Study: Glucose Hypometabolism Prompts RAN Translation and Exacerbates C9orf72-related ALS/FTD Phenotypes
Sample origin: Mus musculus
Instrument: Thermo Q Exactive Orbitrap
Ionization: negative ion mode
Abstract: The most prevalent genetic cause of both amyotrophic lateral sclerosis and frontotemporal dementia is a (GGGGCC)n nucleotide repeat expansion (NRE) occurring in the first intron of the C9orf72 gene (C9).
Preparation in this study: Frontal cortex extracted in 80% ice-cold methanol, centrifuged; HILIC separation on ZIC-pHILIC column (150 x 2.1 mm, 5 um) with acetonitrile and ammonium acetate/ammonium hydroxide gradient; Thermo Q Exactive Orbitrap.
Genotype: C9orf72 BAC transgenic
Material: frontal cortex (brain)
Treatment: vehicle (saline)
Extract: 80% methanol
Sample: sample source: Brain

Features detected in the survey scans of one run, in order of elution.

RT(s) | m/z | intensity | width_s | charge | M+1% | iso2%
694 | 135.050 | 2.0e4 | 11 | - | - | -
694 | 116.972 | 1.6e4 | 13 | - | - | -
696 | 328.973 | 1.7e5 | 11 | - | - | -
696 | 312.093 | 1.2e5 | 12 | - | - | -
696 | 442.069 | 1.1e5 | 8 | - | - | -
696 | 154.012 | 9.9e4 | 13 | - | - | -
696 | 303.023 | 8.8e4 | 7 | - | - | -
696 | 251.052 | 8.0e4 | 26 | - | - | -
696 | 131.823 | 7.6e4 | 10 | - | - | -
696 | 396.082 | 5.5e4 | 12 | - | - | -
696 | 310.963 | 4.6e4 | 6 | - | - | -
696 | 440.052 | 3.2e4 | 11 | - | - | -
697 | 266.005 | 1.8e5 | 10 | - | - | -
697 | 395.063 | 1.7e5 | 10 | - | - | -
697 | 258.038 | 1.2e5 | 11 | - | - | -
697 | 372.060 | 1.1e5 | 11 | - | - | -
697 | 346.984 | 1.0e5 | 11 | - | - | -
697 | 555.154 | 9.0e4 | 7 | - | - | -
697 | 421.024 | 7.0e4 | 8 | - | - | -
697 | 278.034 | 6.1e4 | 23 | - | - | -
697 | 230.007 | 5.6e4 | 10 | - | - | -
697 | 299.036 | 5.2e4 | 12 | - | - | -
697 | 380.989 | 4.6e4 | 11 | - | - | -
697 | 554.157 | 4.4e4 | 7 | - | - | -
697 | 222.062 | 4.3e4 | 10 | - | - | -
697 | 131.071 | 4.1e4 | 28 | - | - | -
697 | 118.041 | 1.5e4 | 12 | - | - | -
698 | 231.135 | 1.6e5 | 10 | - | - | -
698 | 165.040 | 1.3e5 | 28 | - | - | -
698 | 369.026 | 1.2e5 | 7 | - | - | -
698 | 161.009 | 9.8e4 | 22 | - | - | -
698 | 229.083 | 8.2e4 | 12 | - | - | -
698 | 314.994 | 7.5e4 | 7 | - | - | -
698 | 418.069 | 6.8e4 | 12 | - | - | -
698 | 378.072 | 6.3e4 | 10 | - | - | -
698 | 344.968 | 6.3e4 | 10 | - | - | -
698 | 333.004 | 6.3e4 | 7 | - | - | -
698 | 139.007 | 6.2e4 | 19 | - | - | -
698 | 285.979 | 5.8e4 | 7 | - | - | -
698 | 171.077 | 5.6e4 | 7 | - | - | -
698 | 322.000 | 5.3e4 | 6 | - | - | -
698 | 445.082 | 5.2e4 | 8 | - | - | -
698 | 394.067 | 4.6e4 | 5 | - | - | -
698 | 187.097 | 4.5e4 | 38 | - | - | -
698 | 377.011 | 4.1e4 | 5 | - | - | -
698 | 275.088 | 3.9e4 | 7 | - | - | -
698 | 257.078 | 3.8e4 | 8 | - | - | -
698 | 174.947 | 3.1e4 | 8 | - | - | -
698 | 300.996 | 2.0e4 | 6 | - | - | -
699 | 239.087 | 2.0e5 | 12 | - | - | -
699 | 267.939 | 1.3e5 | 7 | - | - | -
699 | 326.906 | 1.2e5 | 8 | - | - | -
699 | 268.936 | 9.5e4 | 7 | - | - | -
699 | 259.057 | 8.7e4 | 10 | - | - | -
699 | 189.962 | 7.4e4 | 8 | - | - | -
699 | 190.951 | 6.9e4 | 8 | - | - | -
699 | 190.959 | 6.7e4 | 6 | - | - | -
699 | 159.030 | 5.6e4 | 33 | - | - | -
699 | 386.096 | 5.0e4 | 5 | - | - | -
699 | 230.067 | 4.5e4 | 10 | - | - | -
699 | 251.989 | 4.4e4 | 7 | - | - | -
699 | 125.047 | 4.2e4 | 6 | - | - | -
699 | 239.140 | 4.0e4 | 24 | - | - | -
699 | 133.052 | 3.5e4 | 14 | - | - | -
699 | 247.970 | 2.8e4 | 10 | - | - | -
700 | 170.997 | 1.7e5 | 29 | - | - | -
700 | 383.973 | 1.3e5 | 13 | - | - | -
700 | 344.917 | 1.3e5 | 7 | - | - | -
700 | 284.950 | 9.2e4 | 11 | - | - | -
700 | 360.010 | 8.5e4 | 11 | - | - | -
700 | 139.015 | 5.8e4 | 34 | - | - | -
700 | 549.056 | 5.3e4 | 8 | - | - | -
700 | 236.015 | 5.2e4 | 11 | - | - | -
700 | 438.984 | 4.3e4 | 7 | - | - | -
700 | 128.030 | 4.2e4 | 16 | - | - | -
700 | 192.033 | 3.5e4 | 23 | - | - | -
700 | 178.051 | 2.4e4 | 11 | - | - | -
700 | 157.062 | 2.4e4 | 12 | - | - | -
702 | 283.030 | 1.8e5 | 18 | - | - | -
702 | 362.927 | 6.7e4 | 6 | - | - | -
702 | 192.988 | 6.5e4 | 10 | - | - | -
702 | 203.067 | 5.6e4 | 10 | - | - | -
702 | 215.056 | 4.5e4 | 17 | - | - | -
702 | 447.003 | 4.4e4 | 10 | - | - | -
702 | 428.057 | 3.5e4 | 6 | - | - | -
702 | 126.056 | 3.5e4 | 21 | - | - | -
702 | 167.046 | 2.8e4 | 28 | - | - | -
702 | 205.071 | 2.7e4 | 25 | - | - | -
703 | 390.981 | 9.0e4 | 20 | - | - | -
703 | 372.970 | 8.2e4 | 11 | - | - | -
703 | 580.121 | 4.9e4 | 6 | - | - | -
703 | 294.993 | 4.6e4 | 27 | - | - | -
703 | 140.071 | 4.1e4 | 33 | - | - | -
703 | 91.029 | 3.2e4 | 21 | - | - | -
703 | 187.061 | 2.7e4 | 16 | - | - | -
704 | 295.031 | 1.2e5 | 9 | - | - | -
704 | 156.912 | 1.0e5 | 11 | - | - | -
704 | 123.009 | 9.6e4 | 24 | - | - | -
704 | 285.072 | 7.3e4 | 10 | - | - | -
704 | 252.004 | 6.7e4 | 10 | - | - | -
704 | 247.049 | 5.7e4 | 15 | - | - | -
704 | 242.052 | 5.3e4 | 10 | - | - | -
704 | 313.004 | 4.6e4 | 23 | - | - | -
704 | 158.046 | 4.2e4 | 109 | - | - | -
704 | 189.040 | 4.1e4 | 20 | - | - | -
704 | 86.025 | 3.9e4 | 161 | - | - | -
704 | 223.019 | 3.4e4 | 16 | - | - | -
704 | 321.079 | 3.3e4 | 11 | - | - | -
704 | 187.072 | 3.0e4 | 10 | - | - | -
704 | 174.013 | 2.8e4 | 18 | - | - | -
704 | 185.057 | 2.8e4 | 29 | - | - | -
704 | 309.047 | 2.4e4 | 5 | - | - | -
704 | 228.993 | 2.3e4 | 7 | - | - | -
705 | 308.098 | 1.4e5 | 14 | - | - | -
705 | 88.988 | 1.0e5 | 26 | - | - | -
705 | 239.017 | 7.3e4 | 11 | - | - | -
705 | 140.005 | 6.9e4 | 10 | - | - | -
705 | 171.139 | 5.6e4 | 39 | - | - | -
705 | 304.017 | 5.2e4 | 19 | - | - | -
705 | 189.053 | 5.2e4 | 9 | - | - | -
705 | 163.025 | 5.0e4 | 23 | - | - | -
705 | 447.095 | 3.6e4 | 14 | - | - | -
705 | 257.176 | 3.5e4 | 29 | - | - | -
705 | 180.030 | 3.1e4 | 12 | - | - | -
705 | 214.981 | 2.7e4 | 31 | - | - | -
705 | 146.054 | 2.7e4 | 15 | - | - | -
705 | 326.109 | 2.5e4 | 21 | - | - | -
705 | 171.030 | 2.5e4 | 14 | - | - | -
705 | 236.004 | 2.1e4 | 5 | - | - | -
705 | 165.030 | 1.9e4 | 12 | - | - | -
707 | 243.062 | 1.2e5 | 11 | - | - | -
707 | 217.083 | 8.1e4 | 11 | - | - | -
707 | 380.083 | 7.7e4 | 10 | - | - | -
707 | 273.050 | 4.2e4 | 10 | - | - | -
707 | 468.129 | 3.8e4 | 15 | - | - | -
707 | 351.099 | 3.5e4 | 11 | - | - | -
707 | 116.983 | 3.2e4 | 15 | - | - | -
707 | 109.029 | 3.0e4 | 225 | - | - | -
707 | 469.077 | 2.7e4 | 10 | - | - | -
707 | 203.056 | 2.3e4 | 25 | - | - | -
707 | 140.046 | 2.0e4 | 15 | - | - | -
707 | 96.987 | 2.0e4 | 17 | - | - | -
707 | 436.038 | 2.0e4 | 6 | - | - | -
707 | 483.076 | 2.0e4 | 11 | - | - | -
708 | 188.049 | 5.6e4 | 6 | - | - | -
708 | 188.124 | 5.0e4 | 9 | - | - | -
708 | 422.050 | 4.6e4 | 10 | - | - | -
708 | 219.978 | 3.9e4 | 8 | - | - | -
708 | 99.020 | 3.9e4 | 33 | - | - | -
708 | 247.093 | 3.5e4 | 9 | - | - | -
708 | 103.004 | 3.3e4 | 27 | - | - | -
708 | 112.015 | 3.2e4 | 15 | - | - | -
708 | 466.013 | 3.2e4 | 10 | - | - | -
708 | 439.999 | 3.1e4 | 6 | - | - | -
708 | 127.999 | 2.7e4 | 9 | - | - | -
708 | 154.947 | 2.1e4 | 19 | - | - | -
708 | 165.056 | 2.0e4 | 17 | - | - | -
709 | 444.032 | 1.3e5 | 10 | - | - | -
709 | 142.016 | 1.2e5 | 13 | - | - | -
709 | 141.009 | 5.7e4 | 13 | - | - | -
709 | 147.946 | 5.4e4 | 35 | - | - | -
709 | 448.113 | 4.4e4 | 15 | - | - | -
709 | 119.030 | 3.5e4 | 22 | - | - | -
709 | 362.022 | 3.5e4 | 11 | - | - | -
709 | 585.050 | 3.1e4 | 6 | - | - | -
709 | 287.065 | 2.9e4 | 9 | - | - | -
709 | 209.009 | 2.9e4 | 17 | - | - | -
709 | 199.170 | 2.8e4 | 29 | - | - | -
709 | 298.001 | 2.7e4 | 11 | - | - | -
709 | 149.034 | 2.4e4 | 10 | - | - | -
709 | 329.124 | 2.3e4 | 20 | - | - | -
709 | 133.052 | 2.3e4 | 14 | - | - | -
709 | 119.069 | 2.3e4 | 24 | - | - | -
709 | 155.071 | 2.3e4 | 17 | - | - | -
709 | 301.052 | 2.3e4 | 11 | - | - | -
709 | 195.030 | 1.9e4 | 14 | - | - | -
709 | 112.023 | 1.6e4 | 16 | - | - | -
710 | 275.125 | 1.2e5 | 10 | - | - | -
710 | 99.045 | 8.4e4 | 13 | - | - | -
710 | 340.997 | 8.4e4 | 10 | - | - | -
710 | 266.088 | 6.4e4 | 11 | - | - | -
710 | 260.088 | 5.8e4 | 9 | - | - | -
710 | 353.072 | 5.0e4 | 8 | - | - | -
710 | 175.061 | 3.3e4 | 17 | - | - | -
710 | 171.020 | 2.9e4 | 16 | - | - | -
710 | 291.027 | 2.6e4 | 10 | - | - | -
710 | 123.045 | 2.4e4 | 9 | - | - | -
710 | 389.984 | 2.4e4 | 11 | - | - | -
710 | 227.201 | 2.4e4 | 13 | - | - | -
710 | 175.988 | 2.2e4 | 9 | - | - | -
710 | 92.975 | 1.9e4 | 16 | - | - | -
710 | 158.127 | 1.8e4 | 16 | - | - | -
710 | 180.066 | 1.8e4 | 14 | - | - | -
712 | 295.966 | 1.5e5 | 11 | - | - | -
712 | 194.906 | 8.7e4 | 19 | - | - | -
712 | 140.007 | 7.4e4 | 10 | - | - | -
712 | 265.019 | 7.3e4 | 9 | - | - | -
712 | 237.989 | 6.9e4 | 15 | - | - | -
712 | 364.984 | 5.4e4 | 9 | - | - | -
712 | 337.077 | 5.0e4 | 10 | - | - | -
712 | 171.103 | 4.6e4 | 22 | - | - | -
712 | 560.080 | 4.1e4 | 15 | - | - | -
712 | 342.996 | 4.0e4 | 6 | - | - | -
712 | 278.088 | 3.3e4 | 10 | - | - | -
712 | 235.953 | 3.3e4 | 11 | - | - | -
712 | 313.977 | 3.3e4 | 5 | - | - | -
712 | 442.962 | 3.2e4 | 11 | - | - | -
712 | 256.236 | 2.9e4 | 12 | - | - | -
712 | 373.943 | 2.8e4 | 8 | - | - | -
712 | 558.132 | 2.4e4 | 6 | - | - | -
712 | 159.103 | 2.3e4 | 20 | - | - | -
712 | 113.061 | 2.3e4 | 44 | - | - | -
712 | 135.050 | 2.1e4 | 15 | - | - | -
712 | 172.061 | 1.9e4 | 14 | - | - | -
713 | 258.038 | 1.7e5 | 9 | - | - | -
713 | 335.011 | 6.1e4 | 8 | - | - | -
713 | 382.995 | 4.7e4 | 10 | - | - | -
713 | 320.011 | 4.7e4 | 11 | - | - | -
713 | 360.070 | 4.2e4 | 5 | - | - | -
713 | 385.015 | 4.1e4 | 11 | - | - | -
713 | 208.934 | 3.9e4 | 13 | - | - | -
713 | 282.076 | 3.7e4 | 8 | - | - | -
713 | 155.035 | 3.2e4 | 34 | - | - | -
713 | 272.883 | 2.9e4 | 11 | - | - | -
713 | 806.233 | 2.4e4 | 13 | - | - | -
713 | 263.035 | 2.1e4 | 11 | - | - | -
713 | 174.955 | 1.7e4 | 12 | - | - | -
714 | 281.044 | 1.6e5 | 8 | - | - | -
714 | 248.983 | 1.5e5 | 8 | - | - | -
714 | 326.961 | 1.4e5 | 8 | - | - | -
714 | 306.989 | 1.3e5 | 8 | - | - | -
714 | 200.056 | 1.3e5 | 17 | - | - | -
714 | 312.025 | 8.1e4 | 9 | - | - | -
714 | 384.966 | 6.3e4 | 8 | - | - | -
714 | 363.033 | 5.6e4 | 6 | - | - | -
714 | 304.043 | 4.9e4 | 5 | - | - | -
714 | 333.059 | 4.6e4 | 6 | - | - | -
714 | 212.962 | 4.5e4 | 5 | - | - | -
714 | 347.038 | 4.3e4 | 8 | - | - | -
714 | 478.090 | 3.4e4 | 4 | - | - | -
714 | 344.971 | 3.2e4 | 6 | - | - | -
714 | 402.976 | 2.6e4 | 5 | - | - | -
714 | 169.062 | 2.3e4 | 13 | - | - | -
714 | 421.039 | 2.3e4 | 5 | - | - | -
714 | 193.035 | 2.0e4 | 5 | - | - | -
714 | 141.056 | 1.7e4 | 6 | - | - | -
714 | 133.040 | 1.6e4 | 9 | - | - | -
715 | 370.031 | 1.7e5 | 9 | - | - | -
715 | 211.001 | 8.7e4 | 12 | - | - | -
715 | 392.013 | 7.0e4 | 9 | - | - | -
715 | 233.078 | 5.6e4 | 10 | - | - | -
715 | 159.066 | 5.1e4 | 38 | - | - | -
715 | 119.038 | 5.0e4 | 14 | - | - | -
715 | 154.087 | 4.0e4 | 37 | - | - | -
715 | 119.039 | 3.9e4 | 19 | - | - | -
715 | 536.095 | 2.7e4 | 9 | - | - | -
715 | 533.032 | 2.6e4 | 6 | - | - | -
715 | 128.073 | 2.4e4 | 38 | - | - | -
715 | 119.000 | 2.4e4 | 21 | - | - | -
715 | 116.972 | 2.2e4 | 13 | - | - | -
715 | 185.045 | 2.1e4 | 11 | - | - | -
715 | 135.056 | 1.8e4 | 8 | - | - | -
717 | 350.073 | 1.8e5 | 7 | - | - | -
717 | 311.015 | 6.9e4 | 9 | - | - | -
717 | 425.983 | 6.8e4 | 30 | - | - | -
717 | 459.031 | 6.4e4 | 6 | - | - | -
717 | 401.025 | 5.4e4 | 9 | - | - | -
717 | 348.006 | 5.0e4 | 5 | - | - | -
717 | 132.868 | 3.9e4 | 14 | - | - | -
717 | 253.009 | 2.5e4 | 5 | - | - | -
717 | 129.031 | 2.2e4 | 10 | - | - | -
718 | 125.900 | 6.2e4 | 14 | - | - | -
718 | 384.078 | 5.0e4 | 5 | - | - | -
718 | 129.092 | 2.6e4 | 21 | - | - | -
718 | 139.040 | 2.4e4 | 14 | - | - | -
718 | 143.046 | 2.0e4 | 11 | - | - | -
719 | 665.214 | 1.7e5 | 21 | 1 | 22 | -
719 | 337.041 | 1.0e5 | 6 | - | - | -
719 | 115.023 | 4.6e4 | 6 | - | - | -
719 | 725.235 | 4.2e4 | 9 | - | - | -
719 | 182.045 | 3.3e4 | 15 | - | - | -
719 | 100.985 | 3.1e4 | 31 | - | - | -
719 | 169.051 | 2.8e4 | 17 | - | - | -
720 | 253.050 | 7.6e4 | 9 | - | - | -
720 | 169.087 | 6.0e4 | 32 | - | - | -
720 | 164.035 | 5.7e4 | 34 | - | - | -
720 | 284.267 | 3.9e4 | 11 | - | - | -
722 | 71.014 | 1.5e5 | 6 | - | - | -
722 | 221.060 | 1.3e5 | 11 | - | - | -
722 | 426.042 | 6.0e4 | 7 | - | - | -
722 | 157.014 | 4.5e4 | 7 | - | - | -
723 | 147.020 | 6.1e4 | 39 | - | - | -
723 | 373.047 | 5.3e4 | 11 | - | - | -
723 | 840.259 | 2.8e4 | 7 | - | - | -
724 | 196.023 | 1.8e5 | 16 | - | - | -
724 | 136.040 | 7.0e4 | 43 | - | - | -
724 | 385.129 | 3.6e4 | 12 | - | - | -
725 | 273.966 | 8.7e4 | 9 | - | - | -
725 | 569.104 | 3.3e4 | 12 | - | - | -
725 | 131.047 | 2.3e4 | 9 | - | - | -
726 | 71.014 | 1.6e5 | 11 | - | - | -
726 | 498.077 | 1.6e5 | 11 | - | - | -
726 | 387.044 | 1.2e5 | 9 | - | - | -
726 | 272.009 | 8.7e4 | 9 | - | - | -
726 | 70.030 | 7.4e4 | 16 | - | - | -
726 | 228.028 | 6.6e4 | 20 | - | - | -
726 | 427.066 | 4.3e4 | 15 | - | - | -
726 | 96.993 | 4.1e4 | 16 | - | - | -
726 | 562.084 | 3.5e4 | 12 | - | - | -
726 | 72.009 | 3.4e4 | 12 | - | - | -
728 | 374.002 | 3.1e4 | 13 | - | - | -
728 | 610.165 | 2.2e4 | 10 | - | - | -
730 | 568.100 | 1.9e5 | 12 | - | - | -
730 | 154.015 | 1.2e5 | 17 | - | - | -
730 | 140.035 | 9.4e4 | 326 | - | - | -
730 | 127.003 | 8.5e4 | 15 | - | - | -
730 | 584.074 | 5.5e4 | 5 | - | - | -
730 | 157.014 | 3.6e4 | 10 | - | - | -
730 | 534.072 | 2.2e4 | 13 | - | - | -
731 | 123.056 | 6.9e4 | 326 | - | - | -
731 | 187.098 | 5.1e4 | 32 | - | - | -
731 | 166.051 | 4.2e4 | 326 | - | - | -
733 | 243.027 | 1.0e5 | 22 | - | - | -
733 | 623.053 | 8.7e4 | 5 | - | - | -
733 | 125.024 | 7.3e4 | 325 | - | - | -
733 | 127.051 | 7.1e4 | 94 | - | - | -
733 | 169.087 | 6.9e4 | 36 | - | - | -
733 | 125.900 | 6.9e4 | 36 | - | - | -
733 | 337.042 | 3.6e4 | 6 | - | - | -
733 | 157.006 | 3.4e4 | 29 | - | - | -
733 | 147.049 | 1.8e4 | 11 | - | - | -
733 | 127.076 | 1.4e4 | 14 | - | - | -
734 | 90.028 | 1.4e5 | 329 | - | - | -
734 | 123.020 | 7.6e4 | 180 | - | - | -
734 | 613.140 | 5.4e4 | 8 | - | - | -
734 | 393.053 | 4.7e4 | 17 | - | - | -
734 | 163.040 | 3.9e4 | 77 | - | - | -
734 | 165.030 | 3.4e4 | 41 | - | - | -
734 | 188.056 | 3.3e4 | 10 | - | - | -
735 | 168.991 | 2.0e5 | 11 | - | - | -
735 | 122.025 | 1.9e5 | 80 | - | - | -
735 | 366.067 | 1.7e5 | 18 | - | - | -
735 | 239.034 | 1.0e5 | 13 | - | - | -
735 | 125.900 | 6.8e4 | 57 | - | - | -
735 | 166.054 | 5.7e4 | 91 | - | - | -
735 | 242.080 | 3.6e4 | 10 | - | - | -
735 | 169.062 | 2.9e4 | 323 | - | - | -
736 | 427.025 | 1.2e5 | 12 | 1 | 23 | -
736 | 384.078 | 7.3e4 | 15 | - | - | -
736 | 467.035 | 4.2e4 | 9 | - | - | -
736 | 187.025 | 3.9e4 | 5 | - | - | -
736 | 448.004 | 3.4e4 | 9 | - | - | -
736 | 260.089 | 2.8e4 | 10 | - | - | -
736 | 189.040 | 2.8e4 | 17 | - | - | -
736 | 328.058 | 2.6e4 | 9 | - | - | -
736 | 218.006 | 2.6e4 | 10 | - | - | -
736 | 126.056 | 2.6e4 | 24 | - | - | -
736 | 803.103 | 2.3e4 | 6 | - | - | -
738 | 324.945 | 3.5e4 | 10 | - | - | -
738 | 618.085 | 3.3e4 | 10 | - | - | -
738 | 179.045 | 2.9e4 | 319 | - | - | -
738 | 415.034 | 2.3e4 | 5 | - | - | -
738 | 276.931 | 2.2e4 | 5 | - | - | -
738 | 827.266 | 2.2e4 | 10 | - | - | -
739 | 102.020 | 1.5e5 | 194 | - | - | -
739 | 232.979 | 9.2e4 | 16 | - | - | -
739 | 278.026 | 7.3e4 | 10 | - | - | -
739 | 372.970 | 5.8e4 | 10 | - | - | -
739 | 173.056 | 3.8e4 | 20 | - | - | -
739 | 222.015 | 3.5e4 | 8 | - | - | -
739 | 185.057 | 2.9e4 | 9 | - | - | -
739 | 89.007 | 2.9e4 | 18 | - | - | -
739 | 163.004 | 2.8e4 | 62 | - | - | -
739 | 157.062 | 2.2e4 | 15 | - | - | -
739 | 142.998 | 2.0e4 | 24 | - | - | -
739 | 246.968 | 1.7e4 | 6 | - | - | -
740 | 302.533 | 1.4e5 | 13 | 2 | 20 | -
740 | 628.055 | 7.3e4 | 10 | - | - | -
740 | 369.021 | 7.2e4 | 6 | - | - | -
740 | 348.006 | 6.7e4 | 10 | - | - | -
740 | 231.027 | 4.7e4 | 9 | - | - | -
740 | 223.020 | 4.4e4 | 6 | - | - | -
740 | 158.910 | 3.1e4 | 50 | - | - | -
740 | 113.061 | 2.8e4 | 18 | - | - | -
740 | 450.948 | 2.2e4 | 6 | - | - | -
740 | 218.030 | 2.0e4 | 9 | - | - | -
740 | 382.995 | 2.0e4 | 5 | - | - | -
740 | 154.947 | 1.9e4 | 8 | - | - | -
740 | 135.056 | 1.6e4 | 18 | - | - | -
741 | 173.979 | 1.8e5 | 5 | - | - | -
741 | 194.906 | 5.9e4 | 8 | - | - | -
741 | 233.030 | 5.8e4 | 27 | - | - | -
741 | 522.087 | 5.3e4 | 9 | - | - | -
741 | 390.981 | 4.3e4 | 10 | - | - | -
741 | 112.015 | 2.8e4 | 125 | - | - | -
741 | 128.040 | 2.7e4 | 10 | - | - | -
741 | 133.052 | 2.6e4 | 10 | - | - | -
741 | 425.017 | 2.5e4 | 5 | - | - | -
741 | 367.071 | 2.5e4 | 11 | - | - | -
741 | 204.051 | 2.5e4 | 6 | - | - | -
